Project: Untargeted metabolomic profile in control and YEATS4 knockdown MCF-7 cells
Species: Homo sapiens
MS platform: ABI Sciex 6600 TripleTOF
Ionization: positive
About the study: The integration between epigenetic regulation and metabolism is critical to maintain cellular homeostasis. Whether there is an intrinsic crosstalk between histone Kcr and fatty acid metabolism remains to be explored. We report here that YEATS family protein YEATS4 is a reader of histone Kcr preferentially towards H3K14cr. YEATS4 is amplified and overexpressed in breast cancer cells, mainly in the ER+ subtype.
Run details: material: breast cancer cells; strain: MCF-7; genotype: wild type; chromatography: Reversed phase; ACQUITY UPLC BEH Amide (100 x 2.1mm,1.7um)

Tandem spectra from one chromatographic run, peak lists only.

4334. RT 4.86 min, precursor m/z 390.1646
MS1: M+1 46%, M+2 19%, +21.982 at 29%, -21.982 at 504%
strong (>30%): 275.0909
medium (5-30%): 293.1104
weak (<5%): 43.0389 51.9127 70.0669 73.0712 82.0671 116.0776 125.1593 136.9082 160.0430 178.0327 239.7841 273.0922

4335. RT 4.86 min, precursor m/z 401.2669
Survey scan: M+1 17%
strong (>30%): 86.0965 116.0761 175.1287 271.1842 401.2635
medium (5-30%): 70.0646 157.1159 158.0950 173.0963 214.0472 220.0369 275.1072 286.0555 383.2505

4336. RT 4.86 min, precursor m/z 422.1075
strong (>30%): 422.1064
medium (5-30%): 70.0669 175.1306 307.0446 325.0591 374.0782 401.2720
weak (<5%): 116.0761 117.0715 148.0823 169.1072 171.0242 179.1069 193.9955

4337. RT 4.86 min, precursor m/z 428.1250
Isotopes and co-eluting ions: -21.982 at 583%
strong (>30%): 160.0412 253.1086
medium (5-30%): 70.0657 116.0806 198.0725 271.1263 291.0736 368.1815 422.1122 428.1248
weak (<5%): 313.0877

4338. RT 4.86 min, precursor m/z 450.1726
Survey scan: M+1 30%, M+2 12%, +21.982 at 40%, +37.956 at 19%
strong (>30%): 275.0955 335.1086
medium (5-30%): 147.9831 220.0452 238.0311 253.1264 269.0938 317.0991 334.0675 353.1084

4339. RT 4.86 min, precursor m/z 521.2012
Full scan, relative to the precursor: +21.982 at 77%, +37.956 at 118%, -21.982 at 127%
strong (>30%): 291.0760 406.1429
medium (5-30%): 138.0534 309.0820 335.0958 424.1445
weak (<5%): 86.9921 116.0746 150.9003 178.9978 238.3022 257.9340 275.0885 281.0574

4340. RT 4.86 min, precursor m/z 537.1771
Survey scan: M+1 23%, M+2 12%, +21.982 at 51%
strong (>30%): 422.1122
medium (5-30%): 281.0551 282.0738 406.1259 416.0533 440.1184
weak (<5%): 138.0600 147.0699 291.0832 384.1700

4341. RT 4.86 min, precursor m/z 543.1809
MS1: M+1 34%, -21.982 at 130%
strong (>30%): 428.1306 543.1771
medium (5-30%): 41.9414 71.9951 114.8604 116.0776 118.0360 138.0584 138.9615 160.0448 368.1896 422.1064 482.9958 486.7527

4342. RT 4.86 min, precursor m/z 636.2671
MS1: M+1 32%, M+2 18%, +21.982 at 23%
strong (>30%): 406.1345 521.1969
medium (5-30%): 123.8437 139.0559 156.1063 160.0412 172.9022 179.0223 185.8326 188.0674 226.9299 238.0527 424.3790 428.1306

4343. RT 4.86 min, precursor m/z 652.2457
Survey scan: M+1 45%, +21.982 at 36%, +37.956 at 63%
strong (>30%): 422.1151
medium (5-30%): 41.9496 138.0584 160.0306 406.1175 440.1095 472.4019 521.1937 537.1899
weak (<5%): 63.0066 146.1544 147.9763 185.0423 200.9429

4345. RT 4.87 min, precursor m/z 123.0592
strong (>30%): 42.0352 80.0528
medium (5-30%): 41.0263 53.0428 54.0382 68.0512 77.0400 78.0412 81.0455 95.0634
weak (<5%): 40.0048 51.0235 59.0795 82.1104

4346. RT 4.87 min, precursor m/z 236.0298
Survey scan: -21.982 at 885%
strong (>30%): 56.9664 72.9607 83.0645 105.9996 136.0102 152.0072 154.0255 173.0722
medium (5-30%): 77.0351 78.9451 80.0541 84.9347 100.1334 131.0556

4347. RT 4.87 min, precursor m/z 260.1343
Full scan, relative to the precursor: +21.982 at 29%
strong (>30%): 98.9779
medium (5-30%): 70.0646 114.0575 116.9909 130.0616 136.0200 154.0203 158.9975

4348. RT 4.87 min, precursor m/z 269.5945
strong (>30%): 70.0681 136.0069 152.0107 154.0255
medium (5-30%): 56.9685 71.0680 81.9997 84.0511 98.9779 105.9967 116.0715 125.0304 155.0196 172.9502

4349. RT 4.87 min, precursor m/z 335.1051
strong (>30%): 70.0669 105.9996 116.0715 147.9917 154.0238 159.1021 206.0228 220.0369 237.1581 238.0527 289.1204 317.0991 318.1209
medium (5-30%): 49.0591

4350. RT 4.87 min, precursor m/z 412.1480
strong (>30%): 40.9885 46.0656 101.8848 116.0746 147.8191 151.1715 154.0918 160.0412 189.8253 197.9104 218.9937 228.0491 230.0719 327.0715

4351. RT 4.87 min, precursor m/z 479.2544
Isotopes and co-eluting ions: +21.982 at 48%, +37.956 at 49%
strong (>30%): 70.0704 116.0776 138.0584 203.1062 221.1285 328.1602 364.0967
medium (5-30%): 74.0644 103.1070 106.0734 115.0699 130.1513 132.9836 136.0511

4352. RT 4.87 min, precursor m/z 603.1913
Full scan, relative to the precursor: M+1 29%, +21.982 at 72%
strong (>30%): 428.1306 488.1335 543.1738
medium (5-30%): 63.9359 67.0451 93.1208 116.0776 160.0501 192.8228 217.9551 221.1348 253.2763 283.7782 407.2426

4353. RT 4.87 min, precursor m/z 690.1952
strong (>30%): 690.1919
medium (5-30%): 53.9050 138.9399 159.0897 160.0323 184.8798 198.0725 219.9619 298.9669 316.1338 339.0875 350.8857 428.1306 575.1568

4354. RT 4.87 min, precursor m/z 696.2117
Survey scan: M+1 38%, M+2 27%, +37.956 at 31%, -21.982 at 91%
strong (>30%): 315.9015 406.1373 521.2001 559.1623 696.2120
medium (5-30%): 73.9532 80.9987 115.0292 118.9478 161.8580 175.2236 189.2430 215.9658 237.2749

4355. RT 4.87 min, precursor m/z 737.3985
strong (>30%): 737.4012
medium (5-30%): 70.0634 92.0512 104.9762 136.9904 163.0349 188.7947 229.7416 235.9563 237.0066 251.0513 251.2361 622.1638 696.2120

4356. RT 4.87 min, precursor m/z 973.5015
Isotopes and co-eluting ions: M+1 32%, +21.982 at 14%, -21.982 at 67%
strong (>30%): 973.4936
medium (5-30%): 52.0779 77.8935 252.9163 260.2572 329.3987 358.3407 415.4200 455.3643 469.0875 496.8286 548.5060 554.3937 737.3860

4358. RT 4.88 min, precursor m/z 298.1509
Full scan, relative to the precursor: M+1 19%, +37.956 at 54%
strong (>30%): 53.9659 57.9143 70.0680 98.9820 116.0714 124.0126 126.8852 136.0592 142.9037 154.9425 156.0360 191.1383 193.8036 256.9754

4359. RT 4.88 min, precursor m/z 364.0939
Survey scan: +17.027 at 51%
strong (>30%): 42.0708 70.0669 74.0619 97.0744 98.9848 116.0790 136.0641 152.0608 203.1041 235.0438 249.0244 261.0602 275.2259 320.0939

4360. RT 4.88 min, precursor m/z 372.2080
strong (>30%): 70.0716 111.0487 116.0714 116.9163 123.8405 129.0633 130.0630 145.8333 151.8720 177.0887 183.0497 213.0941 241.1503 271.1122

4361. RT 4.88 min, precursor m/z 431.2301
strong (>30%): 116.0699 298.1556
medium (5-30%): 40.9210 58.0749 60.0687 70.0645 74.0644 125.0791 131.0973 138.0550 149.8902 201.0882 217.1258 380.0654

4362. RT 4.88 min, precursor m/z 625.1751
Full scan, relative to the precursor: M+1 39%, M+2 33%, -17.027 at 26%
strong (>30%): 138.0566 160.0411 221.0907 488.1362 510.1068
medium (5-30%): 48.0602 62.0398 93.9090 116.0820 143.0566 167.9358 179.0560 180.1465 190.1952

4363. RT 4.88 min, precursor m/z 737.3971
strong (>30%): 145.8198 154.0289 155.0247 160.0358 168.0415 184.8300 184.9695 214.0882 232.7719 241.0041 252.2572 272.8970 449.5466 677.6000

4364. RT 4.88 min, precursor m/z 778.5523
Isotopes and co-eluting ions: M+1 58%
strong (>30%): 116.0745 778.5535
medium (5-30%): 70.0763 118.8496 285.2216 303.3787 487.0066 487.9499 607.4132 663.4911 737.3854
weak (<5%): 176.8326 180.0918 189.2003

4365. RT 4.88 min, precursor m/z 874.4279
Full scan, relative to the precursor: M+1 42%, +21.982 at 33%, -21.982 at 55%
strong (>30%): 874.4252
medium (5-30%): 415.5027 477.5287 724.4482 787.1571 814.2537
weak (<5%): 183.1562 199.9697 204.9388 210.8944 218.8106 232.2554 244.1912 249.9901

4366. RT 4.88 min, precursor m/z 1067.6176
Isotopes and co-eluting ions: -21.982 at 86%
strong (>30%): 1067.6107
medium (5-30%): 176.9971 203.1381 206.9536 212.8377 229.8501 255.8300 259.2762 263.7077 267.1513 368.4564 422.2216 874.4460 1031.7596

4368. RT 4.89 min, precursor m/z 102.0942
strong (>30%): 58.0684
medium (5-30%): 41.0434 43.0536 44.0525 44.9827 46.9954 59.0741 74.0075 102.0962
weak (<5%): 42.0425 52.9006 56.0504 61.0212 62.0199

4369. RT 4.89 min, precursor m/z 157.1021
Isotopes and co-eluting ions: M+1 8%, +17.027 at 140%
strong (>30%): 70.0669
medium (5-30%): 42.0343
weak (<5%): 98.9778 116.0760

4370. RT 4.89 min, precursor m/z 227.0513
strong (>30%): 70.0669 84.0497 84.9981 95.0277 103.0070 112.0566 116.0714
medium (5-30%): 80.0452 93.0394 96.0690 97.9918 107.0613 108.0466 117.0364

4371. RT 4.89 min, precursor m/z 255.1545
strong (>30%): 98.9778 110.0734 214.0471
medium (5-30%): 54.9855 56.9664 70.0680 72.0822 72.9630 136.0133 154.0237 156.0781 168.0469 172.0346 196.1211

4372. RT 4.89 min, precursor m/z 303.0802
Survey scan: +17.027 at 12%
strong (>30%): 56.9664 70.0669 71.0668 72.9486 81.9958 86.0965 98.9820 101.0678 109.0540 109.9938 116.0805 117.0805 188.0094 214.0388

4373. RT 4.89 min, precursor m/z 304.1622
strong (>30%): 70.0680 116.0730
medium (5-30%): 130.0550
weak (<5%): 84.0459

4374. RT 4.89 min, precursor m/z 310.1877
strong (>30%): 70.0669 116.0730 122.0733 123.0784 170.0679 171.0719 188.0788 189.0882 213.1310 269.0844
medium (5-30%): 81.0479 98.0614 126.0570 154.0202

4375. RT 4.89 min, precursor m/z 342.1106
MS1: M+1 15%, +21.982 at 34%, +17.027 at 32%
strong (>30%): 183.0535
medium (5-30%): 70.0669 97.9946 116.0730 122.0748 123.0784 124.0110 170.0679 171.0664 188.0750 213.1310 239.0793 269.0936 283.1746

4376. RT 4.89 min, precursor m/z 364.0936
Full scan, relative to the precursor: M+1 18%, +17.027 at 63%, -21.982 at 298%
strong (>30%): 70.0633 116.0730 119.9753 124.0110 130.9348 139.9322 152.0643 172.9390 183.0459 197.0334 205.0052 235.0373 249.0288 250.0056

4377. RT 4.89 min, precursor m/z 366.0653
strong (>30%): 70.0657 116.0714
medium (5-30%): 235.0416

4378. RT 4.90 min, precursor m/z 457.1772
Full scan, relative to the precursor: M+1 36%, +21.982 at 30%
strong (>30%): 116.0745 183.0478 227.0398 298.1241 342.1140 457.1831
medium (5-30%): 70.0469 124.0094 201.0723 235.8913 241.7596 245.0528 281.0902 316.1310

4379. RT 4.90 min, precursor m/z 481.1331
strong (>30%): 116.0745
medium (5-30%): 70.0669

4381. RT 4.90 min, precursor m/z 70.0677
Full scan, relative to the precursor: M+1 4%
strong (>30%): 70.0669
medium (5-30%): 41.0416 43.0555 44.0507 68.0535
weak (<5%): 42.0352 51.0245 53.0407

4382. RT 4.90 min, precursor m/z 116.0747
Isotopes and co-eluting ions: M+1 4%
strong (>30%): 70.0669

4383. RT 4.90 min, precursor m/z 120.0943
strong (>30%): 70.0669
medium (5-30%): 58.0653 59.0730 102.0934

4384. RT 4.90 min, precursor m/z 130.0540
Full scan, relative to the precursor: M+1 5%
strong (>30%): 56.0526 58.0674 59.0741 70.0669 84.0459
medium (5-30%): 41.0407 42.0352 43.0168 55.0554 57.0725 59.9926 68.0523 102.0949 120.1063

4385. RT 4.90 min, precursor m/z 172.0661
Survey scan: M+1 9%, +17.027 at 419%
strong (>30%): 84.0472
medium (5-30%): 43.0066 46.0150 56.0484 57.0375 67.0555 70.0646 112.9271 126.0603 130.0455 141.0434 154.0674 156.1239 157.8884

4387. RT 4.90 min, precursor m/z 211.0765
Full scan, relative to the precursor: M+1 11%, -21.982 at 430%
strong (>30%): 84.0459 130.0552
medium (5-30%): 41.0380 55.0512 56.9675 81.9895 92.1267 101.0764 102.0480 108.0131 113.0990 121.0105 122.0749 140.0537

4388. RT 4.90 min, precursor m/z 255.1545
strong (>30%): 70.0646 98.9765
medium (5-30%): 56.9643 110.0705 136.0102 154.0203 156.0835 168.0398 172.0329 172.9484 196.0346 214.0452
weak (<5%): 47.0475 54.9876

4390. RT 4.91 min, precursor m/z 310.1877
strong (>30%): 70.0657 122.0734 170.0662 171.0720 188.0771 189.0806 213.1292
medium (5-30%): 98.0642 116.0731 123.0739 126.0571 140.0570 154.0238 269.0915

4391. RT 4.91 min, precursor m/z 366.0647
strong (>30%): 70.0669 116.0731
medium (5-30%): 154.0203 170.0662 171.0702 188.0809 189.0864 213.1353
weak (<5%): 122.0734 156.0853 193.0766 235.1323 325.0540

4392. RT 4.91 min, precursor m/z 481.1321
strong (>30%): 116.0746
medium (5-30%): 70.0669

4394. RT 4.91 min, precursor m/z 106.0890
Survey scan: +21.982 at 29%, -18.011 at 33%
strong (>30%): 44.0497 45.0364 54.0372 70.0681
medium (5-30%): 41.0416 42.0343 42.9818 51.9472 53.0397 55.0460 57.0747 60.0884 65.0419 78.0374

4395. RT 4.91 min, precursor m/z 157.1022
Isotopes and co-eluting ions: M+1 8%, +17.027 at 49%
strong (>30%): 70.0669
medium (5-30%): 42.0362
weak (<5%): 98.9765 116.0746

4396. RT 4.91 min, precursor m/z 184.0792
strong (>30%): 82.9992 111.0073
medium (5-30%): 45.0355 70.0669 71.0740 84.9969 86.0965 91.0574 92.0592 93.0476 98.9891 101.0100 110.0720 125.0037

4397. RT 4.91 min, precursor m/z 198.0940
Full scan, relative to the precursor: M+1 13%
strong (>30%): 110.0750
medium (5-30%): 83.0619 93.0476 95.0634 98.9779
weak (<5%): 156.0800

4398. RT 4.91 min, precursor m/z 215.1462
strong (>30%): 72.0822
medium (5-30%): 60.0830 70.0669 98.0601 98.9751 110.0750 128.0770 154.9356 215.1446
weak (<5%): 42.0343 56.9664 58.0663 68.0512 93.0489

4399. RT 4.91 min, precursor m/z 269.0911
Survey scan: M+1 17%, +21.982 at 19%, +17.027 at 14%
strong (>30%): 110.0750 136.0102 137.0480 154.0255 156.0870
medium (5-30%): 44.0497 56.9654 70.0728 72.0834 72.9583 95.0634 206.1237 215.1466 223.1163

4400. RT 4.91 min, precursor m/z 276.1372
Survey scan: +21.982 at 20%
strong (>30%): 70.0693 83.0863 98.9765 105.0036 113.0765 132.0162 154.0238 154.1267 156.0361 178.1302 230.1295
medium (5-30%): 44.0572 54.9835 56.9537
